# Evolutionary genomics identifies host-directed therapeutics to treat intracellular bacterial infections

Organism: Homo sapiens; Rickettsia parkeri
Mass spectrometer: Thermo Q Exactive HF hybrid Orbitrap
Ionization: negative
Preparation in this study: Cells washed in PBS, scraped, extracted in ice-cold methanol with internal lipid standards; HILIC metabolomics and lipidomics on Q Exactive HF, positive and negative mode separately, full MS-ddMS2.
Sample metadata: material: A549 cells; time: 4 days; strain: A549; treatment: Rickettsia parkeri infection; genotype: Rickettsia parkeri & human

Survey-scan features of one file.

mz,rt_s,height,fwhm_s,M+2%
338.6885,413,1.8e5,5,-
377.9121,413,1.2e5,7,-
165.8993,413,1.1e5,5,-
237.8348,413,5.5e5,5,-
108.8978,414,7.1e5,6,-
110.9048,414,1.8e5,7,-
110.8921,414,1.8e5,6,-
350.4120,414,9.3e4,6,-
419.7712,414,9.3e4,5,-
80.9612,414,2.6e5,11,-
271.9056,414,9.6e4,8,-
338.9487,415,1.1e5,9,-
140.9757,415,7.6e5,18,-
61.9882,416,8.9e5,9,-
82.9576,417,1.5e5,6,-
68.9957,417,7.1e5,7,-
356.9829,417,1.4e5,5,-
96.9696,418,7.7e5,2,-
160.8032,418,1.1e5,4,-
288.7783,418,5.6e5,14,-
150.8894,418,2.3e5,2,-
132.8678,419,6.2e5,4,-
116.9208,419,3.9e5,9,-
160.8050,419,2.2e5,3,-
144.9916,419,1.7e5,6,-
82.9584,419,1.5e5,13,-
158.8466,419,8.6e5,2,-
183.0822,419,5.0e5,14,-
102.0196,419,3.9e5,11,-
101.9337,419,2.5e5,8,-
113.9261,419,1.9e5,7,-
195.9056,419,1.4e5,3,-
118.8994,419,1.2e5,7,-
160.8342,419,1.1e5,2,-
117.9190,419,1.1e5,9,-
132.9462,419,1.3e6,5,-
117.0192,419,1.2e6,11,-
132.9001,419,1.2e6,3,-
151.8740,419,1.2e6,5,-
194.9058,419,9.2e5,2,-
105.0193,419,4.6e5,10,-
208.9345,419,4.5e5,2,-
184.0073,419,4.0e5,7,-
80.9881,419,3.8e5,3,-
158.0822,419,3.2e5,16,-
158.8628,419,2.8e5,3,-
145.9235,419,2.7e5,8,-
166.0639,419,2.2e5,3,-
216.8536,419,2.2e5,6,-
195.0331,419,2.1e5,4,-
130.0508,419,2.0e5,7,-
210.9312,419,1.8e5,2,-
138.8899,419,1.8e5,4,-
290.7754,419,1.7e5,15,-
98.9391,419,1.7e5,8,-
142.9289,419,1.4e5,9,-
166.8354,420,1.3e6,4,-
168.8319,420,4.5e5,5,-
199.8555,420,3.4e5,3,-
195.8004,420,2.8e5,17,-
480.5621,420,2.7e5,3,-
78.9590,420,2.3e5,5,-
145.0505,420,2.2e5,5,-
484.5567,420,2.0e5,5,-
144.0665,420,1.9e5,14,-
184.9854,420,1.6e5,3,-
82.9855,420,1.5e5,3,-
169.8634,420,1.4e5,5,-
259.8240,420,1.2e5,3,-
478.5654,420,1.2e5,4,-
83.9752,420,1.2e5,7,-
708.3514,420,1.0e5,3,-
138.0196,420,1.0e5,6,-
258.7642,420,9.4e5,6,-
332.6968,420,8.9e5,6,-
334.6941,420,6.8e5,5,-
119.0540,420,5.1e5,10,-
330.6996,420,4.9e5,6,-
88.0040,420,2.8e5,9,-
410.6239,420,2.4e5,5,-
114.9340,420,2.3e5,10,-
404.6321,420,2.2e5,5,-
196.8948,420,2.1e5,5,-
131.0349,420,1.7e5,15,-
556.4917,420,1.6e5,5,-
554.4944,420,1.5e5,3,-
84.0091,420,1.4e5,16,-
176.8365,421,1.2e6,8,-
197.7575,421,9.0e5,2,-
195.7594,421,7.3e5,5,-
116.0352,421,7.1e5,7,-
173.8425,421,5.2e5,5,-
195.8192,421,4.5e5,5,-
199.7543,421,4.2e5,4,-
175.8396,421,4.1e5,8,-
406.6295,421,3.8e5,6,-
482.5594,421,3.2e5,4,-
199.8158,421,2.5e5,13,-
170.8480,421,2.5e5,8,-
199.8137,421,2.4e5,6,-
